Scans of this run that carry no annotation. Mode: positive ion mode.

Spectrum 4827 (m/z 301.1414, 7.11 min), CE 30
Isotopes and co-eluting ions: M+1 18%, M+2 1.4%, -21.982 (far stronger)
strong (>30%): 301.1424
weak (<5%): 106.0653

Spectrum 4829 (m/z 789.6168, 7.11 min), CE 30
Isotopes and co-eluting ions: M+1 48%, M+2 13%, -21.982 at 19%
strong (>30%): 789.6156
weak (<5%): 87.7311 87.7377 197.3941 181.1227 184.0746

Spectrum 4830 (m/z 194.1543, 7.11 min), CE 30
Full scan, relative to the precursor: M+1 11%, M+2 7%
strong (>30%): 194.1542
weak (<5%): 135.0441 104.0707 98.0606 129.0730

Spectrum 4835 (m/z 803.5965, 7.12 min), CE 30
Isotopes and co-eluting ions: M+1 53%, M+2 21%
strong (>30%): 803.5948 785.5859
medium (5-30%): 499.3181 379.2246 447.2890
weak (<5%): 567.3798 662.6031 635.4451 515.3499 431.2591 541.3652 677.4750 703.5110 184.0736 311.1635 583.4111 771.5710 473.3066 785.4202 609.4333 160.0866 733.5624 81.0699 498.3137 597.4297

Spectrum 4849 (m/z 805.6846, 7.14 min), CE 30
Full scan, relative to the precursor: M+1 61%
strong (>30%): 805.6860
weak (<5%): 787.5861

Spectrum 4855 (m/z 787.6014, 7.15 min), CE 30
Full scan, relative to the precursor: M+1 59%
strong (>30%): 787.6007
weak (<5%): 184.0734 196.8902

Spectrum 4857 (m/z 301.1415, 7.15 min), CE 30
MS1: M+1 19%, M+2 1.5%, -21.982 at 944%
strong (>30%): 301.1423

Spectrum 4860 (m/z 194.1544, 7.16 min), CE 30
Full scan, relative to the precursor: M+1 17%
strong (>30%): 194.1541
weak (<5%): 135.0441 104.0709 98.0602 129.0733

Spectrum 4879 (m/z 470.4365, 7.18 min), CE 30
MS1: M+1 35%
strong (>30%): 470.4359
weak (<5%): 117.6030

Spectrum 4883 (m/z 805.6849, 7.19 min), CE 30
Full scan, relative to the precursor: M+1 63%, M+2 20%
strong (>30%): 805.6856
weak (<5%): 89.5164 89.5235 201.4102

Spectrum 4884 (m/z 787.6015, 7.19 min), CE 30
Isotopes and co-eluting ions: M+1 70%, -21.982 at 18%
strong (>30%): 787.6008
weak (<5%): 196.8904 184.0733 196.9132

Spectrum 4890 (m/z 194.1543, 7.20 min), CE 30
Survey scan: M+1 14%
strong (>30%): 194.1542
weak (<5%): 135.0442 104.0708 98.0604 129.0733

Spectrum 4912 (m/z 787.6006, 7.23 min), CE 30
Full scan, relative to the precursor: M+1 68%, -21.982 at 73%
strong (>30%): 787.6008
weak (<5%): 214.8921 184.0740 196.8901

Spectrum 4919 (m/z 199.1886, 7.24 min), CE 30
strong (>30%): 199.1889
weak (<5%): 74.0965

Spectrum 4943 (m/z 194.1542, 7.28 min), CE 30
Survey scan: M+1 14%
strong (>30%): 194.1542
weak (<5%): 135.0443 104.0707 98.0600 129.0733

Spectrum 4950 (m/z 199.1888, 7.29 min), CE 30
strong (>30%): 199.1889
weak (<5%): 74.0965

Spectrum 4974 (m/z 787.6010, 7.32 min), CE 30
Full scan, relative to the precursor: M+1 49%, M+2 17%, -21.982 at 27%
strong (>30%): 787.6009
weak (<5%): 184.0736 196.8899

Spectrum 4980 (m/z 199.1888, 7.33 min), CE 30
strong (>30%): 199.1890
weak (<5%): 74.0967

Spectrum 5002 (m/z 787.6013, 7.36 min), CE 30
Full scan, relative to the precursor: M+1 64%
strong (>30%): 787.6008
weak (<5%): 184.0736 196.8898 214.8930 196.9126

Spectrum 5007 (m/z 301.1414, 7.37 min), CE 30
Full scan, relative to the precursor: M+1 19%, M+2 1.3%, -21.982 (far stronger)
strong (>30%): 301.1426

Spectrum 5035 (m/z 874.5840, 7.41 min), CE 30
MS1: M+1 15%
strong (>30%): 595.2812 594.2776 596.2853 874.5836 535.2612 534.2584
medium (5-30%): 694.6623 536.2643 593.2733 712.6729 262.2532 533.2548 280.2637 461.2260 693.6598 281.2674 263.2589 676.6517 462.2327
weak (<5%): 460.2218 692.6569 298.2740 299.2776 711.6701 81.0699 521.2460 463.2378 95.0857

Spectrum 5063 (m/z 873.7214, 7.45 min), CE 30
strong (>30%): 594.2783 595.2820 534.2584 593.2739 535.2612
medium (5-30%): 533.2551 461.2263 460.2217 693.6600 592.2690
weak (<5%): 462.2357 459.2190 520.2399 711.6699

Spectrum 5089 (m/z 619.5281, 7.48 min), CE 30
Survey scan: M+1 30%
strong (>30%): 619.5279
weak (<5%): 154.8743

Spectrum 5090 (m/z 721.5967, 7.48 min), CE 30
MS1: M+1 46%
strong (>30%): 721.5961
weak (<5%): 721.2946 721.8941 721.8348 721.3577

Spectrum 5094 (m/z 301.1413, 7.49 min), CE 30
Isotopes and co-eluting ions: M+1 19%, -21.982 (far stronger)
strong (>30%): 301.1426
weak (<5%): 106.0651

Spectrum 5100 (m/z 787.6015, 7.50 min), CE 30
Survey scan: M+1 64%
strong (>30%): 787.6006
weak (<5%): 184.0734 196.8902 81.0697

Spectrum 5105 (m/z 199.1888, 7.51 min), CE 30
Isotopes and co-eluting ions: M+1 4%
strong (>30%): 199.1889
weak (<5%): 74.0965 100.0759

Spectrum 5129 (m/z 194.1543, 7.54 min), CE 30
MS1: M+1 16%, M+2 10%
strong (>30%): 194.1542
weak (<5%): 104.0708 135.0443 98.0604 129.0730

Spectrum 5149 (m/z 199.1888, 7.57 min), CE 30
strong (>30%): 199.1889
weak (<5%): 74.0965 100.0759

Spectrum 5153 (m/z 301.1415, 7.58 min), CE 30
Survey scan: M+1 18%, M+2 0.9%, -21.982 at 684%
strong (>30%): 301.1423

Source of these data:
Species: Arabidopsis thaliana
Instrument: Thermo Q Exactive HF hybrid Orbitrap
This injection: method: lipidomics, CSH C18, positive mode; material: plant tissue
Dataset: Arabidopsis Nit1 knockout metabolomics
